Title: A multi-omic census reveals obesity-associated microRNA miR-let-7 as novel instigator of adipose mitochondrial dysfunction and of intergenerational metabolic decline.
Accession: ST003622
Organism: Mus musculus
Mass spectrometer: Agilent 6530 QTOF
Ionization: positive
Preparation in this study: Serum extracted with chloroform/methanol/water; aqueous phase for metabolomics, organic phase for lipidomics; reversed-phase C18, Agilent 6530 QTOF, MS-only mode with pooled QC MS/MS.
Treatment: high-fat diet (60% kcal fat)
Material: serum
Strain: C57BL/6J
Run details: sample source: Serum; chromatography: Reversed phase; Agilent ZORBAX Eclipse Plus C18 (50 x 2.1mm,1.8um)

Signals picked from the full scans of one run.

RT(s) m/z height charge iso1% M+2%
240 313.067 2.1e3 - - -
240 786.163 1.8e3 1 31 -
241 463.106 4.1e3 - - -
241 305.022 3.1e3 - - -
241 140.068 1.7e3 - - -
241 1006.909 9.6e2 - - -
241 150.528 7.9e2 - - -
241 203.086 7.6e2 - - -
241 740.356 3.5e3 2 89 -
241 841.322 2.6e3 1 61 -
241 131.070 2.3e3 - - -
241 493.910 2.1e3 3 84 -
241 655.283 1.6e3 - - -
241 637.236 1.6e3 - - -
241 116.065 1.2e3 - - -
241 444.256 1.1e3 - - -
241 790.446 1.1e3 - - -
241 462.102 1.0e3 - - -
241 77.040 8.0e2 - - -
241 991.931 7.9e2 - - -
241 921.468 2.0e3 - - -
241 127.055 8.1e2 - - -
242 1012.946 1.6e3 2 98 -
242 428.249 1.4e3 - - -
242 461.241 1.1e3 - - -
242 917.894 4.0e3 2 97 -
242 449.966 3.1e3 2 55 -
242 450.215 2.7e3 - - -
242 925.379 2.5e3 - - -
242 937.373 1.2e3 2 82 -
242 593.607 1.1e3 3 83 -
242 923.377 1.1e3 2 94 -
242 573.314 8.7e2 - - -
242 276.178 3.2e3 - - -
242 661.323 1.6e3 1 43 -
242 618.589 1.4e3 - - -
242 284.133 1.4e3 - - -
242 1048.405 8.0e2 - - -
242 175.119 7.2e2 - - -
242 463.443 3.9e3 2 50 -
242 612.269 3.3e3 3 76 -
242 606.942 3.3e3 3 83 -
242 455.950 3.2e3 2 43 -
242 459.449 2.9e3 - - -
242 456.206 2.6e3 2 29 -
242 844.315 2.5e3 1 32 -
242 459.704 1.9e3 - - -
242 866.294 1.1e3 - - -
242 928.888 8.5e2 2 98 -
243 463.696 3.1e3 2 63 -
243 617.258 1.6e3 - - -
243 463.196 1.5e3 - - -
243 936.876 1.5e3 1 65 -
243 920.898 1.4e3 - - -
243 616.911 8.3e2 - - -
243 349.148 1.1e3 - - -
243 147.073 1.1e3 - - -
243 229.111 7.4e2 - - -
243 487.154 4.3e3 - - -
243 230.061 2.2e3 - - -
243 924.014 1.7e3 - - -
243 202.066 1.6e3 - - -
243 922.365 1.4e3 - - -
243 859.884 1.2e3 - - -
243 847.366 9.5e2 - - -
243 419.313 8.2e2 - - -
244 163.037 1.7e3 - - -
244 231.170 1.2e3 - - -
244 423.194 9.2e2 - - -
244 141.054 7.1e2 - - -
244 368.191 3.5e3 - - -
244 385.217 1.6e3 - - -
244 391.173 1.0e3 - - -
244 583.906 8.6e2 - - -
244 98.984 7.5e2 - - -
244 341.044 3.6e3 - - -
244 416.212 2.4e3 - - -
244 363.024 1.6e3 - - -
244 357.241 1.4e3 2 39 -
244 217.106 9.6e2 - - -
244 178.122 9.5e2 - - -
244 437.155 7.6e2 - - -
244 157.084 7.6e2 - - -
245 421.168 2.1e3 - - -
245 601.542 1.6e3 3 64 -
245 915.781 1.4e3 - - -
245 183.100 1.2e3 - - -
245 991.872 1.2e3 2 64 -
245 732.389 1.1e3 1 42 -
245 754.367 9.7e2 - - -
245 587.651 8.4e2 - - -
245 611.191 4.1e3 3 75 -
245 916.282 4.1e3 2 78 -
245 143.106 3.1e3 - - -
245 908.298 2.5e3 2 91 -
245 911.306 1.5e3 2 115 -
245 927.273 8.6e2 2 123 -
245 897.825 7.4e2 - - -
245 125.096 7.1e2 - - -
245 86.098 7.0e2 - - -
245 605.866 2.1e3 3 84 -
245 478.274 1.5e3 - - -
245 919.785 7.4e2 - - -
246 533.175 4.0e3 1 28 -
246 640.340 9.9e2 - - -
246 204.157 9.6e2 - - -
246 853.796 9.4e2 2 82 -
246 365.176 9.2e2 - - -
246 539.184 4.1e3 1 26 -
246 89.061 1.4e3 - - -
246 372.185 1.1e3 - - -
246 133.088 2.0e3 - - -
246 395.217 1.4e3 - - -
246 248.114 1.2e3 - - -
246 195.123 1.1e3 - - -
246 278.011 9.0e2 - - -
247 244.083 2.6e3 - - -
247 222.100 2.5e3 - - -
247 177.112 1.2e3 - - -
247 503.706 8.3e2 - - -
247 328.230 7.9e2 - - -
247 158.102 1.8e3 - - -
247 244.153 1.7e3 - - -
247 161.061 1.3e3 - - -
247 98.984 1.0e3 - - -
247 129.055 1.0e3 - - -
247 184.984 8.5e2 - - -
247 218.080 3.6e3 - - -
247 273.094 3.1e3 - - -
247 420.233 1.7e3 - - -
247 178.086 1.3e3 - - -
247 150.092 1.1e3 - - -
248 303.108 2.7e3 - - -
248 190.051 2.1e3 - - -
248 122.964 1.4e3 - - -
248 154.967 1.4e3 - - -
248 159.002 1.2e3 - - -
248 263.076 1.1e3 - - -
248 102.013 2.6e3 - - -
248 61.008 1.9e3 - - -
248 531.184 1.4e3 - - -
248 226.106 1.3e3 - - -
248 263.138 1.0e3 - - -
248 514.286 1.0e3 - - -
248 86.095 7.8e2 - - -
248 61.037 7.3e2 - - -
248 140.961 7.0e2 - - -
248 194.121 7.0e2 - - -
248 509.201 2.3e3 1 31 -
248 186.109 1.6e3 - - -
248 659.248 1.6e3 - - -
248 103.039 1.3e3 - - -
248 145.046 1.2e3 - - -
248 172.096 9.1e2 - - -
248 88.509 8.1e2 - - -
248 90.009 8.1e2 - - -
248 142.963 7.2e2 - - -
249 267.144 3.4e3 - - -
249 357.094 1.2e3 - - -
249 408.724 1.3e3 - - -
249 390.184 1.3e3 - - -
249 131.930 8.5e2 - - -
249 245.098 2.0e3 - - -
249 145.048 1.3e3 - - -
249 102.127 1.1e3 - - -
249 275.113 7.8e2 - - -
249 159.967 7.6e2 - - -
249 285.169 7.1e2 - - -
250 460.238 1.5e3 - - -
250 465.193 1.3e3 - - -
250 127.040 1.2e3 - - -
250 172.958 9.2e2 - - -
250 217.104 8.0e2 - - -
250 42.035 7.6e2 - - -
250 451.199 7.0e2 - - -
250 434.199 3.2e3 - - -
250 429.243 1.9e3 1 27 -
250 147.073 8.0e2 - - -
250 583.211 4.1e3 1 25 -
250 577.200 4.0e3 1 29 -
250 136.052 1.5e3 - - -
250 229.106 1.5e3 - - -
250 144.982 9.9e2 - - -
250 227.172 7.1e2 - - -
250 466.239 7.0e2 - - -
251 226.164 3.1e3 - - -
251 412.217 1.8e3 - - -
251 166.087 1.5e3 - - -
251 120.080 1.4e3 - - -
251 249.155 1.3e3 - - -
251 131.160 9.6e2 - - -
251 83.050 9.2e2 - - -
251 245.183 8.9e2 - - -
251 404.184 8.5e2 - - -
251 114.066 3.1e3 - - -
251 140.068 2.6e3 - - -
251 333.115 1.7e3 - - -
251 276.128 1.7e3 - - -
251 100.156 1.0e3 - - -
251 151.035 8.3e2 - - -
